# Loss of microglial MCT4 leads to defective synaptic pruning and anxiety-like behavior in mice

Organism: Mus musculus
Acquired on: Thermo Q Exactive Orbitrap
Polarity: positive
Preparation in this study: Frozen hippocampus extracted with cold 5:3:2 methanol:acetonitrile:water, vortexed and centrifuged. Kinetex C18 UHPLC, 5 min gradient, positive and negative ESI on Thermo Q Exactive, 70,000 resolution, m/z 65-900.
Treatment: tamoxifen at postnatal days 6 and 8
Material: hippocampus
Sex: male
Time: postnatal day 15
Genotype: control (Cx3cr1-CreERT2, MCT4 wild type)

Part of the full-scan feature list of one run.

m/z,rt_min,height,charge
253.008,0.72,1.9e5,-
367.150,0.72,1.8e5,-
170.961,0.72,1.8e5,-
120.966,0.72,1.4e5,-
318.945,0.72,1.4e5,-
133.927,0.72,1.3e5,-
353.006,0.72,1.1e5,-
201.991,0.72,1.0e5,-
141.994,0.72,8.6e4,-
140.011,0.73,5.3e5,-
213.983,0.73,4.8e5,-
130.018,0.73,1.9e5,-
215.980,0.73,1.6e5,-
171.006,0.73,1.3e5,-
234.539,0.73,1.0e5,-
287.933,0.73,8.5e4,-
242.525,0.73,8.4e4,-
355.983,0.73,8.0e4,-
334.949,0.73,7.7e4,-
195.029,0.73,1.6e5,-
209.984,0.73,1.4e5,-
75.064,0.73,1.2e5,-
162.034,0.73,1.1e5,-
95.031,0.74,1.7e5,-
154.996,0.74,8.6e4,-
140.523,0.74,8.5e4,-
106.520,0.74,8.5e4,-
106.539,0.74,3.1e5,-
176.499,0.74,1.2e5,-
177.534,0.74,9.8e4,-
182.977,0.74,8.0e4,-
98.036,0.74,6.0e4,-
134.040,0.75,5.5e5,-
158.013,0.75,3.2e5,-
104.964,0.75,2.2e5,-
160.006,0.75,2.2e5,-
153.034,0.75,1.4e5,-
110.016,0.75,1.2e5,-
332.934,0.75,1.1e5,-
154.984,0.75,9.8e4,-
118.979,0.75,9.6e4,-
116.986,0.75,9.3e4,-
189.958,0.75,7.7e4,-
236.957,0.75,7.6e4,-
94.012,0.75,7.5e4,-
137.000,0.75,7.1e4,-
200.042,0.75,6.7e4,-
95.044,0.75,6.6e4,-
228.991,0.75,6.0e4,-
191.935,0.75,5.3e4,-
86.026,0.75,3.8e5,-
110.023,0.75,8.4e4,-
140.022,0.75,5.4e4,-
88.076,0.77,5.2e5,-
177.958,0.77,3.2e5,-
239.936,0.77,1.9e5,-
225.956,0.77,1.7e5,-
500.951,0.77,1.2e5,-
183.986,0.77,1.2e5,-
275.934,0.77,1.0e5,-
238.000,0.77,8.9e4,-
267.989,0.77,8.1e4,-
187.058,0.77,7.7e4,-
107.019,0.77,7.0e4,-
182.994,0.77,6.9e4,-
182.979,0.77,6.6e4,-
143.071,0.77,6.5e4,-
157.086,0.77,6.0e4,-
305.944,0.77,5.7e4,-
89.008,0.77,5.7e4,-
79.042,0.77,5.1e4,-
183.989,0.77,4.8e5,-
142.948,0.77,3.5e5,-
444.001,0.77,3.0e5,1
291.907,0.77,2.3e5,-
386.047,0.77,2.0e5,-
232.961,0.77,1.6e5,-
428.028,0.77,1.4e5,-
110.024,0.77,1.3e5,-
393.018,0.77,1.3e5,-
154.997,0.77,1.2e5,-
261.918,0.77,1.2e5,-
140.996,0.77,1.1e5,-
76.076,0.77,1.1e5,-
164.930,0.77,9.5e4,-
164.991,0.77,7.4e4,-
697.102,0.77,6.8e4,-
196.974,0.77,6.7e4,-
264.990,0.77,6.1e4,-
94.546,0.77,6.0e4,-
419.989,0.77,5.9e4,-
220.891,0.77,5.8e4,-
113.968,0.77,5.8e4,-
130.534,0.77,5.2e4,-
145.036,0.77,4.4e4,-
125.096,0.77,4.4e4,-
182.029,0.78,1.6e5,-
107.518,0.78,7.3e4,-
172.019,0.78,5.9e4,-
128.987,0.78,5.1e4,-
214.518,0.79,1.2e5,-
130.978,0.79,5.6e4,-
288.942,0.79,1.3e5,-
243.017,0.79,1.1e5,-
106.520,0.79,4.7e4,-
162.008,0.79,4.6e4,-
170.982,0.79,4.0e4,-
229.975,0.80,2.9e5,-
222.504,0.80,2.2e5,-
448.979,0.80,1.0e5,-
111.023,0.80,5.0e4,-
94.065,0.80,4.1e4,-
214.004,0.80,2.5e5,-
235.031,0.80,1.5e5,-
186.993,0.80,6.4e4,-
311.090,0.82,5.8e4,-
332.069,0.82,5.2e4,-
76.021,0.82,5.0e4,-
308.110,0.82,1.1e5,-
115.964,0.82,1.0e5,-
656.139,0.82,9.2e4,-
233.059,0.82,7.4e4,-
307.083,0.83,5.3e5,2
123.060,0.83,2.9e5,-
246.019,0.83,1.5e5,-
123.052,0.83,1.5e5,-
156.518,0.83,1.2e5,-
218.024,0.83,1.2e5,-
290.045,0.83,1.1e5,-
326.016,0.83,8.4e4,-
537.058,0.83,8.2e4,-
269.006,0.83,8.1e4,-
562.050,0.83,7.2e4,-
182.528,0.83,7.1e4,-
173.001,0.83,6.5e4,-
546.085,0.83,6.5e4,-
295.066,0.83,5.8e4,-
166.991,0.83,5.1e4,-
405.023,0.83,5.5e5,1
195.029,0.83,4.7e5,-
389.051,0.83,3.2e5,-
327.952,0.83,3.1e5,-
211.039,0.83,3.0e5,-
133.032,0.83,2.9e5,-
373.086,0.83,2.9e5,-
203.996,0.83,2.6e5,-
170.013,0.83,1.8e5,-
320.007,0.83,1.8e5,-
136.005,0.83,1.5e5,-
230.983,0.83,1.4e5,-
274.972,0.83,1.3e5,-
427.005,0.83,1.3e5,-
311.979,0.83,1.2e5,-
283.962,0.83,1.2e5,-
296.056,0.83,1.1e5,-
260.008,0.83,1.1e5,-
395.068,0.83,1.1e5,-
254.045,0.83,1.0e5,-
181.006,0.83,9.9e4,-
304.034,0.83,9.9e4,-
149.033,0.83,9.7e4,-
228.493,0.83,8.8e4,-
284.134,0.83,8.7e4,-
250.488,0.83,8.7e4,-
182.014,0.83,8.5e4,-
200.041,0.83,8.3e4,-
137.525,0.83,8.2e4,-
223.523,0.83,8.1e4,-
487.027,0.83,8.1e4,-
312.028,0.83,8.0e4,-
411.032,0.83,7.8e4,-
503.000,0.83,7.2e4,-
103.521,0.83,6.9e4,-
281.529,0.83,6.7e4,-
164.991,0.83,6.5e4,-
613.160,0.83,6.2e4,-
156.024,0.83,5.8e4,-
70.029,0.83,5.1e4,-
177.007,0.83,4.9e4,-
425.929,0.83,4.8e4,-
213.019,0.84,3.6e5,-
153.041,0.84,1.6e5,-
205.029,0.84,1.2e5,-
152.002,0.84,9.2e4,-
231.029,0.84,7.5e4,-
190.003,0.84,6.2e4,-
104.053,0.84,6.2e4,-
233.113,0.84,5.5e4,-
151.062,0.84,4.7e4,-
185.984,0.84,5.7e5,-
115.029,0.84,4.0e5,-
126.537,0.84,2.9e5,-
230.010,0.84,1.9e5,-
113.035,0.84,1.9e5,-
106.023,0.84,1.8e5,-
202.029,0.84,1.5e5,-
123.061,0.84,1.4e5,-
190.964,0.84,1.3e5,-
193.029,0.84,1.3e5,-
318.999,0.84,1.2e5,-
349.934,0.84,1.2e5,-
199.017,0.84,1.2e5,-
220.507,0.84,1.2e5,-
152.521,0.84,1.1e5,-
275.981,0.84,1.1e5,-
341.989,0.84,1.0e5,-
233.982,0.84,8.5e4,-
301.035,0.84,7.5e4,-
187.985,0.84,6.3e4,-
130.526,0.84,6.2e4,-
232.466,0.84,6.0e4,-
275.009,0.84,5.9e4,-
181.084,0.84,5.0e4,-
212.946,0.85,2.6e5,-
297.962,0.85,2.6e5,-
216.018,0.85,2.2e5,-
331.915,0.85,1.9e5,-
174.992,0.85,1.6e5,-
127.076,0.85,1.2e5,-
188.023,0.85,1.2e5,-
174.035,0.85,1.2e5,-
231.991,0.85,1.1e5,-
193.002,0.85,9.6e4,-
253.972,0.85,9.0e4,-
281.990,0.85,8.5e4,-
248.149,0.85,7.6e4,-
234.928,0.85,7.3e4,-
242.001,0.85,7.2e4,-
242.935,0.85,6.5e4,-
128.071,0.85,6.1e4,-
210.061,0.85,5.4e4,-
268.104,0.86,1.3e5,-
222.012,0.86,5.9e4,-
262.061,0.86,4.6e4,-
215.016,0.86,1.6e5,-
168.014,0.86,1.0e5,-
210.471,0.86,5.2e4,-
154.942,0.86,4.5e4,-
115.964,0.87,1.5e5,-
315.943,0.87,1.0e5,-
155.070,0.87,3.7e4,-
79.520,0.87,9.0e4,-
307.044,0.88,1.3e5,-
121.102,0.88,4.3e4,-
119.001,0.88,9.2e4,-
190.988,0.88,8.7e4,-
187.127,0.88,3.9e4,-
195.968,0.89,3.6e5,-
154.059,0.89,2.1e5,-
136.048,0.89,1.5e5,-
154.985,0.89,1.0e5,-
287.980,0.89,9.9e4,-
170.033,0.89,6.4e4,-
229.032,0.89,5.3e4,-
151.938,0.89,3.2e4,-
211.941,0.89,4.2e5,-
126.987,0.89,1.5e5,-
349.118,0.89,8.1e4,-
115.964,0.90,1.7e5,-
90.009,0.90,1.7e5,-
170.982,0.90,5.0e4,-
242.983,0.91,7.5e4,-
196.009,0.91,5.3e4,-
100.014,0.91,4.6e4,-
151.097,0.91,3.9e4,-
70.065,0.91,3.7e4,-
190.071,0.91,1.2e5,-
280.962,0.91,3.7e4,-
136.931,0.91,3.5e4,-
136.076,0.92,3.9e5,1
165.055,0.92,3.0e5,-
123.044,0.92,2.0e5,-
119.049,0.92,9.2e4,-
147.044,0.92,8.4e4,-
108.518,0.93,5.5e4,-
193.041,0.94,4.5e4,-
178.991,0.94,3.6e4,-
181.032,0.94,8.1e4,-
456.994,0.94,4.0e4,-
121.101,0.94,3.4e4,-
287.087,0.95,5.7e4,-
111.081,0.95,3.4e4,-
200.526,0.95,3.4e5,2
359.017,0.95,1.3e5,-
110.017,0.95,1.0e5,-
284.099,0.95,1.0e5,-
400.044,0.95,9.9e4,-
189.018,0.95,6.3e4,-
113.969,0.95,3.6e4,-
255.232,0.96,6.0e4,-
180.012,0.96,5.4e4,-
245.161,0.96,3.7e4,-
174.535,0.96,5.3e4,-
138.043,0.96,5.2e4,-
380.999,0.96,4.6e4,-
192.540,0.97,2.7e5,-
115.964,0.97,2.0e5,-
182.977,0.97,8.9e4,-
213.979,0.97,6.3e4,-
227.201,0.97,6.2e4,-
369.013,0.97,5.7e4,-
255.006,0.97,4.1e4,-
322.077,0.98,3.2e5,-
241.155,0.98,2.6e5,-
85.076,0.98,1.6e5,-
176.038,0.98,1.4e5,-
154.984,0.98,1.1e5,-
209.015,0.98,6.7e4,-
208.191,0.98,5.2e4,-
73.532,0.98,5.1e4,-
112.520,0.98,4.7e4,-
264.990,0.98,4.4e4,-
252.990,0.98,4.2e4,-
470.961,0.98,4.1e4,-
97.040,0.98,4.1e4,-
170.033,0.98,3.6e4,-
109.065,0.98,3.3e4,-
344.059,0.99,1.2e5,-
199.170,0.99,2.9e4,-
85.028,1.00,4.2e4,-
185.042,1.00,3.2e4,-
197.985,1.00,5.1e4,-
81.015,1.00,4.5e4,-
323.081,1.00,3.9e4,-
173.078,1.01,1.1e5,-
127.039,1.01,4.2e4,-
115.964,1.02,2.5e5,-
110.016,1.02,1.3e5,-
182.978,1.02,8.3e4,-
151.097,1.02,5.2e4,-
183.982,1.02,4.8e4,-
212.945,1.02,4.2e4,-
102.030,1.03,7.8e4,-
102.037,1.03,7.4e4,-
154.050,1.03,7.2e4,-
190.979,1.03,4.7e4,-
143.959,1.03,3.7e4,-
181.084,1.03,3.7e4,-
131.980,1.03,3.5e4,-
175.048,1.03,2.4e5,-
90.009,1.03,2.0e5,-
153.066,1.03,2.0e5,-
195.121,1.03,4.5e4,-
106.029,1.03,4.2e4,-
70.514,1.03,4.1e4,-
100.014,1.03,3.4e4,-
140.002,1.03,3.2e4,-
115.964,1.04,2.2e5,-
113.968,1.04,1.0e5,-
162.059,1.04,5.5e4,-
229.155,1.04,5.5e4,-
108.518,1.04,5.0e4,-
115.979,1.04,4.8e4,-
382.837,1.04,3.7e4,-
87.055,1.04,3.3e4,-
232.928,1.04,3.0e4,-
127.112,1.04,2.9e4,-
111.023,1.04,5.8e4,-
111.541,1.05,2.0e5,-
218.139,1.05,1.9e5,-
153.998,1.05,1.7e5,-
110.024,1.05,1.4e5,-
154.997,1.05,1.3e5,-
117.960,1.05,1.1e5,-
122.097,1.05,4.3e4,-
83.038,1.05,4.3e4,-
130.492,1.05,4.2e4,-
225.132,1.05,2.9e4,-
150.014,1.05,2.7e4,-
326.920,1.05,3.8e4,-
236.995,1.05,3.4e4,-
227.164,1.06,3.2e4,-
183.986,1.07,8.8e4,-
111.023,1.07,8.6e4,-
113.007,1.07,4.5e4,-
139.112,1.07,3.9e4,-
100.112,1.07,3.4e4,-
332.933,1.07,3.3e4,-
98.995,1.07,3.3e4,-
231.971,1.07,3.1e4,-
98.961,1.07,2.8e4,-
182.977,1.07,9.3e4,-
155.013,1.07,6.0e4,-
195.099,1.07,2.9e4,-
262.165,1.08,6.6e4,-
275.935,1.08,2.9e4,-
243.027,1.08,3.8e4,-
124.087,1.08,3.1e4,-
173.031,1.11,3.2e4,-
159.006,1.11,5.2e4,-
236.995,1.11,4.0e4,-
199.133,1.11,3.7e4,-
269.284,1.11,3.3e4,-
176.014,1.12,2.5e5,-
183.982,1.12,5.5e4,-
107.529,1.12,4.8e4,-
115.029,1.12,3.9e4,-
204.919,1.12,3.8e4,-
101.509,1.12,3.6e4,-
127.112,1.12,3.6e4,-
